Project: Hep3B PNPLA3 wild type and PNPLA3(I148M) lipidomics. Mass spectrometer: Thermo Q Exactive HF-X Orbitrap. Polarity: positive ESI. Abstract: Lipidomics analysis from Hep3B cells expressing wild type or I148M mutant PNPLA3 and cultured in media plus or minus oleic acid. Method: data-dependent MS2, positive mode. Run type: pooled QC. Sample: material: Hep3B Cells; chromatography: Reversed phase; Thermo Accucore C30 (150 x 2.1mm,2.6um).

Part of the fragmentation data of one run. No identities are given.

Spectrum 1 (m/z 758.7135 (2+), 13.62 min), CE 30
peak_mz, RelativeIntensity (%)
109.1016, 6
111.1168, 3
121.1010, 4
123.1166, 3
135.1168, 5
149.1324, 3
167.0550, 3
184.0731, 63
265.2517, 8
279.2676, 7
299.0609, 13
302.7942, 4
359.0279, 6
617.5493, 100

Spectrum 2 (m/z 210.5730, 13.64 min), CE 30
peak_mz, RelativeIntensity (%)
59.0497, 38
68.0398, 33
70.9356, 37
87.0446, 63
101.9259, 33
105.0339, 51
107.0707, 59
149.0597, 100
152.8074, 35
175.1838, 30

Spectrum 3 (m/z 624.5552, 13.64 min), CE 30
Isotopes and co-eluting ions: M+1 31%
peak_mz, RelativeIntensity (%)
54.9291, 27
129.1631, 34
203.8888, 28
206.9662, 31
209.0346, 30
302.7833, 100
332.8054, 38
349.9746, 32
387.3904, 35
388.0252, 31
405.0835, 29

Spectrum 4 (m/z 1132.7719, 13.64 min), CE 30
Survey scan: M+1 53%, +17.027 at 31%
peak_mz, RelativeIntensity (%)
135.9332, 7
196.7984, 6
250.2521, 10
262.2526, 100
264.2676, 16
280.2637, 13
280.9951, 7
302.7795, 21
302.8030, 23
707.0580, 8
994.9789, 7
1052.4550, 8

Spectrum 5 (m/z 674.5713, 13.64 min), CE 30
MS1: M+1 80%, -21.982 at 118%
peak_mz, RelativeIntensity (%)
67.0645, 18
89.0602, 21
165.0314, 17
282.0421, 21
302.7833, 100
302.8044, 48
378.1242, 19
554.1486, 21

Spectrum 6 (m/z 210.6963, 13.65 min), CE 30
peak_mz, RelativeIntensity (%)
57.9941, 16
59.0498, 23
105.0338, 32
128.0194, 52
147.0503, 28
149.0594, 100
151.0752, 36
153.0905, 27
165.0609, 18
197.8947, 23

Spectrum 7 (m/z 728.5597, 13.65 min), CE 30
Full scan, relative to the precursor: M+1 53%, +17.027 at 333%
peak_mz, RelativeIntensity (%)
73.9722, 24
81.0885, 25
105.1325, 24
221.2809, 25
302.7941, 94
339.2887, 100
339.3095, 26
363.1013, 25
385.3297, 28
386.3398, 37
387.3445, 38
421.1165, 29
422.1788, 26
532.9678, 26

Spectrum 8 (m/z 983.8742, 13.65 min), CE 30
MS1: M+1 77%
peak_mz, RelativeIntensity (%)
105.0699, 3
117.0701, 3
131.0854, 3
302.7950, 7
355.2989, 12
367.2980, 5
384.3253, 100
401.3516, 26

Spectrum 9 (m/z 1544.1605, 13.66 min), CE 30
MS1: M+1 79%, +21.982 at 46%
peak_mz, RelativeIntensity (%)
110.6202, 4
111.0594, 4
167.2620, 4
174.8617, 4
175.8017, 4
183.7659, 4
184.0730, 100
201.4580, 4
223.2342, 4
302.7851, 12
375.5014, 4
391.7526, 4
439.2210, 4
702.1730, 7
784.4789, 4
851.2225, 4
857.6184, 4
935.6492, 5
1192.7690, 5

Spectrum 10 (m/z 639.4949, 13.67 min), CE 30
peak_mz, RelativeIntensity (%)
51.9937, 27
84.9116, 28
127.8412, 29
302.7959, 87
387.2430, 28
639.4941, 100

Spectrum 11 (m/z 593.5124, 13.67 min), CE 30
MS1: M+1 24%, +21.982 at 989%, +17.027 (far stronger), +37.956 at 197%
peak_mz, RelativeIntensity (%)
57.0706, 77
66.0897, 39
67.0549, 51
71.0860, 48
72.8903, 34
81.0703, 77
83.0859, 70
95.0858, 100
121.1013, 68
302.7846, 87
311.2569, 47
505.8423, 43

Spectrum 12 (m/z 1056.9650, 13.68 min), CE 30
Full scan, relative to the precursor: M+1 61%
peak_mz, RelativeIntensity (%)
74.0970, 100
121.9912, 13
201.9837, 13
203.9755, 12
302.7820, 33
302.8019, 26
384.3247, 38
401.3500, 26
500.3252, 15
681.8394, 14
805.2125, 16
933.2708, 14

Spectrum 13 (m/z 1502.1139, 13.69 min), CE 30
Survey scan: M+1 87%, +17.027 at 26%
peak_mz, RelativeIntensity (%)
113.8328, 14
126.1114, 12
127.5903, 12
130.1441, 12
167.5538, 13
184.0727, 32
201.1048, 14
214.6239, 15
302.7732, 27
302.7971, 94
591.5341, 91
629.5492, 100
716.1335, 29
716.2184, 17
826.4183, 15
929.1537, 14

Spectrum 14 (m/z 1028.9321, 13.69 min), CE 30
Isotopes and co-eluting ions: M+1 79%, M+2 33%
peak_mz, RelativeIntensity (%)
302.7967, 14
355.2986, 11
384.3252, 100
401.3518, 40
539.7161, 3
701.7880, 4

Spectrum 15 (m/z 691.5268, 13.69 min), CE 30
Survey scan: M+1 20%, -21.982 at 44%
peak_mz, RelativeIntensity (%)
188.9317, 24
302.7945, 100
322.3503, 22
398.4734, 22
642.4879, 24

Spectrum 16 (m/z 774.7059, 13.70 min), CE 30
peak_mz, RelativeIntensity (%)
86.0968, 4
184.0730, 100
185.0766, 13

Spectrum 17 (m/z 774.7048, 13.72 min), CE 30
peak_mz, RelativeIntensity (%)
86.0969, 4
184.0731, 100

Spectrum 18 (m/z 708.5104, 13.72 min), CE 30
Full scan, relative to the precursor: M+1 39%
peak_mz, RelativeIntensity (%)
97.0800, 17
218.1255, 16
302.7855, 46
302.8059, 25
495.2642, 100
513.7035, 17
551.3265, 55
607.3925, 27
650.6031, 20

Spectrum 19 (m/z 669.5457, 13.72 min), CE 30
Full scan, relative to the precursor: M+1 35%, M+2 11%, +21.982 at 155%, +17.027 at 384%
peak_mz, RelativeIntensity (%)
76.0519, 31
91.0811, 29
159.1163, 46
207.8023, 32
246.8946, 30
277.3450, 43
282.2838, 33
302.7828, 100
302.8039, 70
313.2522, 72
339.2882, 93
532.2078, 39
634.9700, 34

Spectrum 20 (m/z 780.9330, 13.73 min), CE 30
peak_mz, RelativeIntensity (%)
65.9038, 15
116.8654, 16
118.8951, 16
133.9338, 16
184.0732, 90
302.7874, 100
409.9461, 19
504.2453, 18
508.5580, 21
557.7375, 18
558.2262, 17
568.1005, 20
653.6028, 19

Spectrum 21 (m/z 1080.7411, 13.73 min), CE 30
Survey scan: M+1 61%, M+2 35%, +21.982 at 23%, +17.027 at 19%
peak_mz, RelativeIntensity (%)
75.1062, 9
163.8261, 10
191.2092, 10
219.1528, 9
224.2369, 14
236.2368, 100
254.2481, 15
259.8407, 9
302.7897, 45
302.8124, 14
705.5032, 20
789.8716, 10
1033.5153, 11

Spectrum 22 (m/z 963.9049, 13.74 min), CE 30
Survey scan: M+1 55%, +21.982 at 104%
peak_mz, RelativeIntensity (%)
100.1123, 27
158.1766, 7
172.8484, 7
252.2258, 7
302.8013, 17
364.3567, 28
381.3837, 100
417.3084, 8
461.7822, 8
487.4666, 9
645.6289, 53
701.6736, 11

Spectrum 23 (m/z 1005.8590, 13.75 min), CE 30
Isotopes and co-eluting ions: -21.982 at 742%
peak_mz, RelativeIntensity (%)
146.0813, 8
152.9838, 10
170.1662, 9
223.9377, 8
295.1418, 9
302.7856, 39
506.3745, 9
600.7739, 10
652.9431, 9
704.6857, 14
705.5884, 39
1005.8567, 100

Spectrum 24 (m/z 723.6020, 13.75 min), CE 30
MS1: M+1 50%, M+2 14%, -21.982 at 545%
peak_mz, RelativeIntensity (%)
73.1012, 6
103.9738, 6
114.1428, 5
162.9370, 5
210.7970, 65
211.2292, 6
217.0306, 5
255.2661, 6
286.3424, 6
292.0626, 6
297.2085, 6
299.8316, 7
302.7897, 17
322.3745, 6
333.3072, 5
495.2636, 12
520.8148, 6
524.7207, 6
551.3271, 8
723.6001, 100

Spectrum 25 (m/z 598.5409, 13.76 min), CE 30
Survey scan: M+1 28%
peak_mz, RelativeIntensity (%)
61.9070, 41
62.0230, 42
85.9020, 43
243.2997, 53
291.7156, 45
302.7806, 48
302.7994, 100
313.2334, 47
326.2915, 46
339.0139, 48
466.4956, 55

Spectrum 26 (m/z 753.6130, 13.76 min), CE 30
peak_mz, RelativeIntensity (%)
62.0438, 6
86.0968, 9
121.1636, 6
158.1891, 6
184.0731, 100
203.1794, 8
211.8137, 37
240.2066, 6
293.6887, 7
295.1046, 6
302.7809, 8
302.7973, 9
392.2907, 6
427.1967, 6

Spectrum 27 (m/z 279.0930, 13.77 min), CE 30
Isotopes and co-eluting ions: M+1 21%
peak_mz, RelativeIntensity (%)
55.0056, 5
69.8895, 5
72.0029, 7
79.0512, 5
149.0229, 17
213.2580, 17
219.0565, 7
279.0929, 100

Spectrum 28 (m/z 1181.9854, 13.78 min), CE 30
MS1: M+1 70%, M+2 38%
peak_mz, RelativeIntensity (%)
92.0439, 11
117.9301, 10
149.1190, 11
153.0802, 12
154.0882, 11
302.7930, 50
348.2180, 13
350.8046, 11
410.7639, 13
450.6832, 12
589.4791, 45
615.4943, 100
835.5511, 15
867.2003, 15

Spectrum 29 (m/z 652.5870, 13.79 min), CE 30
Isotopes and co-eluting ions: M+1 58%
peak_mz, RelativeIntensity (%)
54.9179, 30
60.0814, 97
89.9999, 29
123.0685, 25
132.1319, 34
140.0933, 26
174.1377, 28
209.8093, 30
240.8698, 33
302.7789, 51
302.7994, 100
305.8746, 28
357.9160, 27
619.0645, 30

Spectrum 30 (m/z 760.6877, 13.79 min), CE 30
peak_mz, RelativeIntensity (%)
86.0968, 4
184.0731, 100

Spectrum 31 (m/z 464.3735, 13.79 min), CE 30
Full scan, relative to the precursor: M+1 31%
peak_mz, RelativeIntensity (%)
56.0268, 19
189.1259, 18
194.9984, 20
211.1252, 51
211.1415, 100
267.2155, 20
302.7919, 40

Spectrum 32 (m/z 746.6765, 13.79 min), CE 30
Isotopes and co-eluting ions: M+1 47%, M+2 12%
peak_mz, RelativeIntensity (%)
89.0600, 3
184.0730, 100
355.2991, 3
384.3252, 38
401.3513, 12

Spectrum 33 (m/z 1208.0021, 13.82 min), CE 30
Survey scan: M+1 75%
peak_mz, RelativeIntensity (%)
120.9960, 4
186.9922, 4
234.0747, 5
302.7862, 14
308.8918, 6
500.0171, 5
507.2455, 5
533.1865, 5
563.8834, 4
615.4953, 100
720.5892, 6
781.3167, 5
798.5363, 5
904.8401, 5
914.3419, 5
921.6711, 5
1089.4874, 6
1170.9152, 6

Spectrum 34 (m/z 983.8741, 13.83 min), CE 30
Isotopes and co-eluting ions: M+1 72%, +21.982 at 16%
peak_mz, RelativeIntensity (%)
105.0701, 6
131.0856, 5
302.7982, 7
355.2985, 11
367.2991, 4
384.3254, 100
401.3520, 33

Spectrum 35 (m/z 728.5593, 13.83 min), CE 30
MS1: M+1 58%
peak_mz, RelativeIntensity (%)
87.9963, 30
93.0269, 26
127.0519, 28
190.7758, 27
302.7963, 100
339.2891, 82
355.6700, 28
367.1006, 31
386.3436, 33
387.3433, 56
390.2748, 30
631.1563, 34
701.3832, 42

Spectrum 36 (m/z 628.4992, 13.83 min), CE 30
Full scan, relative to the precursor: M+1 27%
peak_mz, RelativeIntensity (%)
51.8964, 35
68.8880, 39
89.0601, 96
133.0856, 55
142.0461, 38
262.2521, 47
289.2851, 41
302.7879, 100
333.8134, 39
388.4665, 44
474.4163, 41
625.9102, 45

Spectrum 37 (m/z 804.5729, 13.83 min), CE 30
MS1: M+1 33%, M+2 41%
peak_mz, RelativeIntensity (%)
59.9897, 32
80.0229, 28
97.9834, 27
125.8653, 28
132.0806, 29
161.0903, 28
164.9023, 29
169.0298, 30
183.1707, 32
184.0726, 100
225.1171, 29
302.7916, 71
387.7399, 30
519.3422, 34
662.9171, 30

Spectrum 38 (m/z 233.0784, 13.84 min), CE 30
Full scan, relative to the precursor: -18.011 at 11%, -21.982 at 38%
peak_mz, RelativeIntensity (%)
76.0117, 35
94.0361, 37
101.0256, 36
110.8513, 36
136.0448, 37
151.0758, 44
178.8864, 37
233.0786, 100

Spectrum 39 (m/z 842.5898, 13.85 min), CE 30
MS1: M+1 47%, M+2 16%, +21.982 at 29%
peak_mz, RelativeIntensity (%)
80.9276, 9
107.8537, 8
121.1605, 9
210.9377, 21
210.9514, 100
210.9704, 17
234.0494, 9
250.0062, 9
302.7832, 15
356.0925, 11
612.3632, 9
699.7249, 9

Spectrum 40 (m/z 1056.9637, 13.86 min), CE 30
peak_mz, RelativeIntensity (%)
74.0969, 100
87.0375, 20
90.0924, 20
236.7697, 19
283.3544, 21
302.7976, 62
349.8718, 20
370.0892, 22
384.3257, 73
560.3080, 21
631.3914, 23
